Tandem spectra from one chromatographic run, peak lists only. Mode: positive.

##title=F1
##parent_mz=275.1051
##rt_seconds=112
(113.966,10) (120.080,58) (206.137,23) (217.107,100) (231.128,36)

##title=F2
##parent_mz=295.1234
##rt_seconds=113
(120.082,55) (130.051,19) (141.111,11) (166.085,100) (167.089,13)
(186.091,16) (232.098,25) (249.118,14) (249.157,11) (295.126,99)

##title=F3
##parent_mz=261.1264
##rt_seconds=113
(84.103,100) (186.118,60) (188.124,72)

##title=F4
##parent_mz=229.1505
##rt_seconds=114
(116.071,52) (141.952,18) (163.937,25) (194.051,9) (212.090,17)
(212.960,32) (229.153,100)

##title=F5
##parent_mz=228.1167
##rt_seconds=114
(86.092,31) (95.980,5) (116.073,10) (152.968,13) (159.982,7)
(181.128,15) (200.973,21) (211.058,14) (223.996,37) (228.118,100)

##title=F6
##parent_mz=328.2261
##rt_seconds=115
(105.053,21) (136.073,15) (177.112,22) (195.123,11) (215.136,13)
(247.118,26) (283.174,100) (284.162,14) (284.189,15) (311.676,18)

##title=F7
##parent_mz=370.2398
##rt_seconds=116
(110.071,76) (132.104,99) (218.142,52) (220.156,90) (221.159,100)
(226.107,39) (306.187,39) (312.200,41) (368.156,64) (368.243,72)

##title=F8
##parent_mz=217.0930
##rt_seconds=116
(120.085,50) (125.982,42) (134.886,24) (144.079,100) (145.084,23)

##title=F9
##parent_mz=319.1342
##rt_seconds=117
(86.100,32) (192.075,12) (210.904,12) (220.109,12) (303.149,26)
(303.293,10) (312.167,10) (317.118,12) (317.227,10) (319.137,100)

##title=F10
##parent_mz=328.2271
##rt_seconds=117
(141.045,9) (174.993,10) (177.111,9) (184.148,10) (226.086,12)
(248.130,10) (283.130,10) (283.175,100) (284.177,14) (285.168,9)

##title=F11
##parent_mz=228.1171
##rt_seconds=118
(108.971,3) (186.965,12) (205.966,10) (210.100,9) (228.119,100)

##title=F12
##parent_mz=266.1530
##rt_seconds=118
(86.095,45) (120.079,100) (121.083,38) (180.983,45) (201.021,38)
(206.989,51) (224.946,38) (238.048,41) (247.131,40) (251.179,38)

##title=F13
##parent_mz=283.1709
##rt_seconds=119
(84.044,55) (86.099,50) (133.085,28) (177.109,100) (213.131,35)
(221.138,66) (238.172,36) (254.143,32) (265.156,27) (271.111,30)

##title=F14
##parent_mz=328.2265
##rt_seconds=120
(116.070,12) (124.119,17) (157.081,11) (177.154,12) (191.087,13)
(199.978,14) (228.123,11) (229.151,11) (283.173,100) (311.118,12)

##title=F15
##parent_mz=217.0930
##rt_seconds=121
(106.016,39) (144.083,100) (176.967,40)

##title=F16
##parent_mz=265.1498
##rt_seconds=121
(91.046,10) (94.068,8) (103.055,14) (120.081,45) (121.089,9)
(156.058,9) (158.903,8) (229.190,9) (244.059,8) (265.152,100)

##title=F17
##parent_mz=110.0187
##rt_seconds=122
(87.004,23) (89.505,100) (98.511,27) (110.020,28)

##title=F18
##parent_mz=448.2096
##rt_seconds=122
(101.069,50) (136.075,100) (267.150,42) (269.142,44) (302.111,45)
(393.231,43) (406.170,50) (419.883,54) (436.522,45) (441.372,61)

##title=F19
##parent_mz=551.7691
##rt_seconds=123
(128.059,25) (227.108,22) (239.146,19) (380.663,21) (460.160,21)
(542.763,20) (548.941,24) (549.209,19) (550.221,21) (551.775,100)

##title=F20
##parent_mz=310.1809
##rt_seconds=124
(116.071,100) (167.079,44) (182.088,47) (204.121,72) (209.104,45)
(228.887,60) (270.189,44) (275.191,38) (293.161,36) (308.193,74)

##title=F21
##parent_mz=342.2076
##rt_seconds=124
(116.070,30) (235.095,34) (251.150,41) (263.149,41) (291.044,32)
(297.154,67) (298.157,35) (323.162,33) (325.173,35) (342.209,100)

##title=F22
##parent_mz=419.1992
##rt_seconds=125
(103.062,100) (185.050,43) (228.098,48) (231.125,71) (306.107,46)
(356.181,52) (373.207,55) (391.176,59) (398.652,53) (405.210,67)

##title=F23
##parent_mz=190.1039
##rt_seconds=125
(118.085,18) (123.974,20) (126.018,12) (134.064,12) (144.102,100)
(145.107,11) (167.829,5) (172.034,12) (172.100,23) (190.107,36)

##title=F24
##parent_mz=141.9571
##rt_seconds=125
(97.947,8) (97.970,100) (113.964,18) (141.955,13)

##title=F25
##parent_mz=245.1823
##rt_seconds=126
(86.097,100) (87.089,17) (120.087,21) (179.130,6) (182.125,22)
(187.097,57) (199.183,74)

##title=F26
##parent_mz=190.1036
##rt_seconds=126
(118.083,7) (144.102,100) (149.998,4) (172.040,9) (172.097,11)
(190.106,47)

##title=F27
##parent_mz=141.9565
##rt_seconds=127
(97.971,61) (102.054,41) (131.980,44) (141.958,100)

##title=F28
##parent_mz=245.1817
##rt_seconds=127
(85.026,5) (86.096,46) (142.031,20) (155.981,21) (170.062,12)
(175.117,8) (180.118,11) (187.095,24) (200.870,10) (245.183,100)

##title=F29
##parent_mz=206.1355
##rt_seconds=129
(76.074,3) (102.111,4) (124.078,5) (158.125,4) (167.034,3)
(170.117,6) (175.117,4) (188.130,14) (190.117,4) (206.138,100)

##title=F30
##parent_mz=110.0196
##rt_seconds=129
(89.506,32) (98.513,36) (99.425,4) (110.020,100)

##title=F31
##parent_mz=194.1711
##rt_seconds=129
(115.000,77) (127.042,100)

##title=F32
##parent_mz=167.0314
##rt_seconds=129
(79.039,8) (79.054,2) (118.095,7) (123.040,8) (126.970,9)
(126.989,8) (149.026,9) (149.119,22) (167.034,100)

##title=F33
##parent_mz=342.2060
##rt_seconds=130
(91.052,7) (103.035,7) (163.096,11) (175.095,8) (251.149,17)
(253.133,9) (297.155,77) (298.156,22) (340.216,7) (342.210,100)

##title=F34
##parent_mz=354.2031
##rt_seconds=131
(120.081,29) (176.130,22) (192.113,20) (204.124,60) (205.991,33)
(223.142,24) (248.145,22) (310.190,100) (311.131,44) (352.369,29)

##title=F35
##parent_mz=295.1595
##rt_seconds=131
(85.105,7) (103.038,8) (118.065,6) (120.079,6) (121.109,6)
(130.083,16) (136.077,100) (183.073,7) (249.171,12) (277.160,8)

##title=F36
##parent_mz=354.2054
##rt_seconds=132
(140.149,21) (160.099,34) (204.119,29) (220.150,24) (282.192,59)
(310.186,100) (311.188,60) (314.176,20) (337.971,21) (350.174,21)

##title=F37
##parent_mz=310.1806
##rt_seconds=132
(86.099,58) (104.077,65) (133.085,62) (140.153,75) (199.151,46)
(204.121,100) (215.137,43) (228.176,50) (265.147,65) (271.268,50)

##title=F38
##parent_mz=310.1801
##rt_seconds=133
(116.069,47) (121.067,73) (129.096,100) (182.084,52) (186.127,93)
(199.135,61) (204.124,49) (221.134,93) (282.194,93) (304.170,48)

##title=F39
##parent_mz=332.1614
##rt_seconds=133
(86.091,85) (101.069,65) (116.074,72) (120.086,99) (129.110,78)
(169.066,80) (285.055,68) (308.899,76) (312.132,100) (320.176,98)

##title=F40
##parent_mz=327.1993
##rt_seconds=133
(89.062,30) (120.081,36) (133.093,26) (148.068,36) (182.080,32)
(213.170,37) (239.074,29) (283.172,41) (310.189,73) (327.198,100)

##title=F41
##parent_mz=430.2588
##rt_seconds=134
(86.094,23) (120.081,18) (185.132,21) (228.117,52) (230.120,20)
(246.107,18) (246.144,100) (266.171,21) (298.212,36) (384.230,20)

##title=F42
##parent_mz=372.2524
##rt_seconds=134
(116.073,6) (132.101,6) (133.093,8) (254.173,8) (327.201,100)
(328.207,13) (329.202,11) (336.208,9) (354.214,15) (372.256,75)

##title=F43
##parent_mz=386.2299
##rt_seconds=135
(96.051,34) (223.155,47) (235.116,76) (240.131,37) (278.157,48)
(285.115,41) (286.804,34) (341.179,100) (347.700,59) (350.217,53)

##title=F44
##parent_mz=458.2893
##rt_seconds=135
(101.074,6) (102.056,4) (114.092,11) (144.066,5) (185.164,4)
(236.124,4) (267.096,4) (383.236,4) (449.695,6) (458.296,100)

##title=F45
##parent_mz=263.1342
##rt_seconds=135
(120.068,21) (120.085,100) (221.966,32) (242.203,53)

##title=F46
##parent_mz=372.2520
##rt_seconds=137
(103.039,6) (133.087,8) (134.090,6) (177.109,7) (208.067,6)
(221.138,7) (327.202,100) (328.214,13) (354.216,9) (367.992,7)

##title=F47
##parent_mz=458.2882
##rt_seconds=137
(141.101,97) (144.088,84) (149.060,68) (175.114,72) (199.105,70)
(220.150,100) (325.211,93) (377.147,66) (386.236,95) (450.223,77)

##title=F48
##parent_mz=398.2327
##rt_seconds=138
(155.084,28) (160.097,43) (208.110,27) (247.100,30) (248.144,84)
(292.175,29) (336.196,37) (354.208,100) (384.222,31) (398.234,88)

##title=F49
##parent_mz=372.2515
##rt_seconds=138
(133.086,9) (134.089,4) (157.111,4) (177.110,5) (201.131,5)
(327.199,100) (328.201,14) (354.137,4) (354.207,10) (355.159,5)

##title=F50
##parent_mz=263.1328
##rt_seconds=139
(115.075,31) (116.072,50) (120.082,100) (130.050,57)

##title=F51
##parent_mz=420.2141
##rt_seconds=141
(130.046,50) (133.084,47) (189.074,45) (215.142,100) (227.104,52)
(233.151,47) (241.076,41) (328.672,51) (417.901,59) (418.215,47)

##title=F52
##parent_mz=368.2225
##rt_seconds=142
(86.062,28) (116.071,26) (169.069,50) (185.125,34) (218.141,100)
(219.148,32) (262.164,38) (269.111,34) (354.204,54) (354.244,28)

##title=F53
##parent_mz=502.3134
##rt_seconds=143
(83.050,51) (110.066,37) (176.129,40) (220.092,38) (263.163,68)
(297.168,36) (329.190,61) (352.229,100) (383.238,38) (393.211,47)

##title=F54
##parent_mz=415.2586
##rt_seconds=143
(116.068,8) (160.097,14) (204.122,16) (248.150,9) (292.172,10)
(336.199,9) (380.228,15) (398.236,100) (398.362,4) (399.238,23)

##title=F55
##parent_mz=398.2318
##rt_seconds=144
(160.097,24) (204.122,44) (220.155,36) (248.149,100) (292.179,43)
(293.182,12) (336.198,21) (370.247,28) (380.226,14) (382.214,12)

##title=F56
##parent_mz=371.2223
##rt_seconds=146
(89.061,26) (133.088,54) (134.089,6) (159.110,6) (177.113,41)
(221.136,16) (327.195,6) (353.219,10) (355.210,8) (371.228,100)

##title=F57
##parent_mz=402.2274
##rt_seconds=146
(103.040,19) (133.087,22) (147.063,17) (177.112,11) (221.137,15)
(235.114,20) (338.983,11) (366.221,11) (367.189,16) (385.210,100)

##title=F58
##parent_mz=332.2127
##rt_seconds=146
(132.101,19) (166.084,16) (170.120,20) (175.093,30) (193.048,25)
(201.122,100) (231.130,27) (233.156,28) (262.059,34) (296.195,28)

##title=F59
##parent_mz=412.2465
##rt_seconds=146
(111.032,25) (167.000,22) (174.114,58) (218.138,56) (228.122,22)
(230.959,21) (262.165,100) (306.190,40) (368.235,57) (370.243,26)

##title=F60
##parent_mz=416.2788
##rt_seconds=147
(129.099,8) (133.089,29) (177.114,29) (178.114,9) (187.164,10)
(370.242,15) (371.231,100) (372.239,30) (398.237,51) (399.184,21)

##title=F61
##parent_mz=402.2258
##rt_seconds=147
(103.040,44) (118.095,13) (131.071,16) (175.095,24) (203.110,16)
(207.122,25) (258.099,13) (385.206,100) (386.207,28) (387.224,14)

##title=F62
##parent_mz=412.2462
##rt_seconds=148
(131.071,31) (174.109,27) (218.139,42) (226.114,31) (262.163,54)
(263.167,40) (306.186,39) (311.770,26) (398.236,100) (410.005,28)

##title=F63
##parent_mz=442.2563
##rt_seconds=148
(86.094,29) (171.066,23) (204.122,64) (248.153,100) (290.945,24)
(292.176,60) (306.160,27) (349.183,27) (362.205,24) (398.238,27)

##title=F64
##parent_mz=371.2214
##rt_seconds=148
(89.060,27) (115.074,7) (130.087,8) (133.085,100) (134.089,22)
(177.113,98) (221.139,47) (265.167,13) (327.201,15) (355.734,8)

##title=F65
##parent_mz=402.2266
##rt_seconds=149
(103.040,14) (173.125,6) (177.107,13) (187.115,6) (228.127,6)
(279.152,6) (320.184,7) (320.698,6) (385.207,100) (386.209,16)

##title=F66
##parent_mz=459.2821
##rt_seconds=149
(160.094,14) (204.125,20) (248.150,25) (262.161,13) (292.183,14)
(306.191,12) (412.246,18) (424.251,14) (442.268,100) (443.269,15)

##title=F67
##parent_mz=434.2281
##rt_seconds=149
(120.079,11) (183.148,11) (213.102,11) (228.122,100) (229.126,13)
(271.196,11) (328.107,11) (428.723,13) (430.273,13) (432.239,19)

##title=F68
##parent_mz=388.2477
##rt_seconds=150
(89.060,6) (133.087,14) (177.112,9) (371.227,100) (372.232,15)
(388.253,34)

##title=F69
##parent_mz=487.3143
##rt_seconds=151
(160.097,16) (204.122,23) (248.147,27) (292.174,27) (293.182,8)
(336.201,8) (414.270,18) (424.260,13) (442.264,100) (443.270,32)

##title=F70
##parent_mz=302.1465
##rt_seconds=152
(90.055,11) (141.094,18) (159.088,100) (176.957,10) (256.880,13)
(267.208,15) (284.020,13) (284.124,15) (285.129,46) (286.128,29)

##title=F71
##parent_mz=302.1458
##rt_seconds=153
(80.946,48) (86.094,55) (112.077,52) (143.121,55) (144.085,44)
(159.090,84) (171.111,54) (230.032,43) (234.133,55) (285.123,100)

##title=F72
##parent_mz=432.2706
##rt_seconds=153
(89.060,8) (133.086,23) (222.142,5) (228.119,19) (283.177,5)
(371.231,7) (413.248,7) (415.253,100) (416.258,17) (417.256,15)

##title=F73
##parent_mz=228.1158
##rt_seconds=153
(161.070,100) (185.926,55) (208.087,61) (225.070,76)

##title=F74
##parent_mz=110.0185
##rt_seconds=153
(82.995,50) (87.007,100) (90.011,52) (99.014,34) (110.019,100)

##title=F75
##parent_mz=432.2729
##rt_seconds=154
(89.059,4) (133.085,16) (177.114,4) (221.136,5) (228.121,6)
(415.253,100) (416.258,19)

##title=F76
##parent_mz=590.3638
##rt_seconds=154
(169.138,94) (220.156,95) (266.113,71) (352.228,66) (450.142,68)
(529.260,72) (535.919,100) (586.384,87) (587.055,70) (587.899,69)

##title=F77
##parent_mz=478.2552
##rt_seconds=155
(130.067,3) (195.086,3) (201.124,5) (244.116,3) (305.155,4)
(343.113,3) (473.241,4) (476.242,5) (476.298,4) (478.260,100)

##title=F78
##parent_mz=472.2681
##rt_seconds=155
(174.116,27) (218.136,16) (262.166,24) (306.193,30) (350.214,22)
(394.241,18) (438.271,29) (455.251,42) (456.280,100) (457.280,16)

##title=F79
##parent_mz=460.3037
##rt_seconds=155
(89.061,2) (133.086,7) (177.110,2) (221.139,1) (283.169,2)
(309.189,1) (415.252,31) (416.259,5) (442.263,4) (460.311,100)

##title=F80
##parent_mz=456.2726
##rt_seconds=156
(86.101,9) (187.106,11) (218.136,34) (262.165,100) (306.192,60)
(307.192,14) (350.221,11) (414.268,14) (433.207,10) (442.255,19)

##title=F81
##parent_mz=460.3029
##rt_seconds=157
(89.060,16) (133.089,30) (176.126,9) (177.109,21) (204.124,9)
(415.252,100) (416.256,28) (442.261,58) (443.233,9) (443.264,10)

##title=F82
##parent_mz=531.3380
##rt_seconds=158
(204.126,18) (248.152,18) (292.176,26) (336.201,15) (337.203,7)
(458.291,8) (468.286,7) (486.290,100) (487.293,27) (516.299,8)

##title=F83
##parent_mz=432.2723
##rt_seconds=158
(133.091,13) (177.110,17) (189.072,11) (213.117,12) (225.110,12)
(228.121,100) (229.123,17) (393.197,13) (415.255,75) (432.277,59)

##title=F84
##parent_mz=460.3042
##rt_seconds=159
(103.039,31) (219.113,20) (228.123,24) (256.151,21) (397.195,28)
(443.202,75) (444.213,22) (457.205,19) (458.269,23) (460.308,100)

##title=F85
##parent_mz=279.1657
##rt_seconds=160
(103.055,5) (120.082,100) (121.085,6) (131.050,3) (166.088,4)
(233.156,3) (259.102,3) (279.169,85)

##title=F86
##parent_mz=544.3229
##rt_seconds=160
(218.138,20) (248.149,18) (262.165,64) (306.189,38) (350.217,32)
(394.243,21) (482.296,16) (500.309,100) (501.312,19) (530.320,34)

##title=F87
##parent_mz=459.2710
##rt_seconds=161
(89.060,37) (133.086,100) (134.088,15) (175.097,13) (177.111,53)
(178.117,8) (221.140,25) (265.162,12) (371.230,12) (441.256,7)

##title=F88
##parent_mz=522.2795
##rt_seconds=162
(110.079,50) (131.089,50) (217.102,55) (261.135,100) (305.153,63)
(314.171,48) (393.100,69) (459.285,59) (502.307,56) (520.279,64)

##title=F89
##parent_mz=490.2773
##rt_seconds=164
(103.040,23) (133.088,23) (147.070,6) (177.114,17) (235.122,11)
(238.142,6) (245.078,6) (446.235,6) (473.259,100) (474.265,29)

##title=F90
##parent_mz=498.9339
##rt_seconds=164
(86.096,29) (110.073,30) (132.101,82) (203.141,43) (237.133,65)
(252.152,31) (350.218,27) (451.267,22) (496.245,100) (497.248,35)

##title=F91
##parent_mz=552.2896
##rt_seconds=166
(87.041,24) (89.062,24) (113.075,23) (189.091,25) (222.028,25)
(237.138,23) (395.208,25) (398.187,25) (549.367,100) (550.374,45)

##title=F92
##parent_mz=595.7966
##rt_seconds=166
(121.087,54) (144.063,58) (147.078,100) (215.137,69) (247.144,56)
(248.128,60) (416.219,65) (443.764,64) (579.187,59) (590.035,65)

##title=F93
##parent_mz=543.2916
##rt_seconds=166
(136.078,35) (218.136,95) (262.164,59) (306.195,84) (350.218,100)
(394.243,61) (438.269,39) (439.284,29) (502.323,44) (541.255,47)

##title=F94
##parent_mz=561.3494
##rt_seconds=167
(218.142,15) (262.165,31) (306.191,39) (307.195,11) (350.217,33)
(394.238,18) (543.301,15) (544.334,100) (545.336,33) (546.342,8)

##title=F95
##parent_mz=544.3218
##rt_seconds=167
(218.142,18) (262.168,59) (306.190,89) (350.217,100) (394.245,31)
(438.275,23) (503.306,35) (530.315,14) (541.255,12) (542.262,14)

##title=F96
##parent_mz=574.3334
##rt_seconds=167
(204.125,14) (248.147,13) (292.176,27) (336.200,23) (337.206,11)
(380.228,12) (381.229,7) (424.256,13) (425.262,9) (574.339,100)

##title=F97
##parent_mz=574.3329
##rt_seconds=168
(86.100,25) (136.076,23) (248.151,27) (292.177,100) (336.203,63)
(364.194,22) (380.227,81) (424.255,92) (546.353,43) (556.335,21)

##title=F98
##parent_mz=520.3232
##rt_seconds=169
(89.060,6) (133.086,24) (177.110,15) (235.122,6) (265.161,5)
(309.190,6) (503.305,100) (504.311,21) (517.289,10) (518.288,9)

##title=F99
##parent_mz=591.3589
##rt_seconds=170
(204.126,51) (292.175,34) (336.199,45) (381.231,29) (546.372,29)
(570.470,27) (574.336,100) (575.345,48) (588.321,27) (588.347,40)

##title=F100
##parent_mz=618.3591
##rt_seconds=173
(201.119,11) (248.151,13) (292.176,39) (336.202,25) (380.227,38)
(381.231,17) (424.254,24) (574.332,13) (590.368,12) (618.365,100)

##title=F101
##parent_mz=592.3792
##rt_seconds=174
(133.089,100) (147.113,18) (177.113,16) (233.116,18) (339.179,25)
(378.702,22) (547.338,52) (548.340,18) (589.320,21) (589.550,17)

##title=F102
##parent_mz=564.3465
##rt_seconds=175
(265.162,31) (324.169,34) (503.308,28) (503.614,39) (547.335,76)
(548.334,39) (561.311,48) (561.802,28) (562.326,39) (564.345,100)

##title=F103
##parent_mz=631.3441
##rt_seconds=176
(177.115,25) (262.167,29) (306.190,47) (310.150,16) (350.218,34)
(351.219,31) (394.248,52) (438.266,36) (543.301,21) (631.351,100)

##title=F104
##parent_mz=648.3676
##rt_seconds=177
(306.194,17) (350.223,33) (358.207,18) (382.119,18) (394.239,39)
(395.247,18) (438.268,39) (631.357,23) (632.384,100) (648.377,70)

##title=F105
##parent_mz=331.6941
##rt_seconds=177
(89.064,66) (116.082,81) (160.092,66) (204.120,91) (248.146,69)
(249.150,65) (259.072,86) (292.173,100) (315.154,71) (316.694,65)

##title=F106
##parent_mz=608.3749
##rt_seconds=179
(133.085,42) (187.093,37) (216.145,41) (243.106,31) (423.725,31)
(528.987,47) (591.355,100) (605.334,78) (606.622,32) (606.661,35)

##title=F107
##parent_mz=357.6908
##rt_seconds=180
(100.049,33) (111.044,33) (133.086,53) (252.124,45) (287.144,47)
(303.135,34) (305.161,41) (347.173,40) (349.179,100) (357.686,34)

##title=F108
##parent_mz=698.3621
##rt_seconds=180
(263.204,99) (366.156,77) (439.272,72) (637.712,81) (654.769,78)
(669.895,85) (673.753,93) (678.404,100) (691.955,95) (696.846,75)

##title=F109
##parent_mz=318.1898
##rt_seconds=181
(89.060,100) (124.075,8) (133.086,65) (134.088,14) (146.093,9)
(154.103,9) (177.112,21) (193.050,15) (221.135,26) (283.176,9)

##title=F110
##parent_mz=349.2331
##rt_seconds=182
(89.059,60) (133.089,100) (166.062,31) (177.110,47) (221.138,55)
(311.142,31) (328.040,29) (332.114,33) (342.147,30) (347.110,32)

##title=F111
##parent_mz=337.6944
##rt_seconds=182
(87.047,35) (89.061,61) (133.088,100) (188.097,29) (254.144,32)
(292.218,36) (318.698,57) (329.189,70) (331.194,41) (336.153,29)

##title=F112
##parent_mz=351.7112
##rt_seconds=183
(159.092,100) (160.097,29) (170.057,33) (219.124,20) (233.062,28)
(308.197,19) (317.150,22) (332.743,22) (335.137,72) (344.159,19)

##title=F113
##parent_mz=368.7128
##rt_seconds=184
(99.045,42) (111.044,40) (133.087,100) (175.102,37) (239.151,56)
(241.136,46) (263.162,41) (283.171,43) (323.216,38) (360.709,37)

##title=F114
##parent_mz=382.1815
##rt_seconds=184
(89.064,49) (109.064,59) (172.114,47) (262.130,45) (292.176,100)
(297.165,72) (336.202,47) (373.219,59) (375.729,69) (380.215,61)

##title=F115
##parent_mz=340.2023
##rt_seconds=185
(89.059,45) (91.078,10) (102.067,9) (133.087,100) (134.091,16)
(155.099,14) (177.112,55) (199.126,15) (221.141,10) (265.163,15)

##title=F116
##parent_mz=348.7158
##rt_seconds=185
(89.062,62) (133.089,100) (177.112,44) (188.105,20) (199.126,36)
(221.138,23) (265.173,21) (340.214,44) (340.712,40) (347.164,16)

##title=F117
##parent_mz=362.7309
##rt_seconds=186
(89.060,65) (111.039,73) (117.093,79) (138.113,54) (177.110,60)
(266.034,85) (285.001,66) (338.982,57) (361.193,74) (361.223,100)

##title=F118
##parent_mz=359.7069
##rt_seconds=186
(89.060,56) (121.104,44) (133.087,100) (144.075,42) (177.119,75)
(188.110,47) (232.125,66) (265.125,41) (287.108,41) (348.715,43)

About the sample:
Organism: Homo sapiens
MS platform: maXis
Study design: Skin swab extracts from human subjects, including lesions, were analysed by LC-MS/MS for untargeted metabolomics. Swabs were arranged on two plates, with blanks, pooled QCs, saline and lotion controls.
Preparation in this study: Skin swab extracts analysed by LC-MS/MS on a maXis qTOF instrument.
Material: skin swab extract
Study: skin swabs
MassIVE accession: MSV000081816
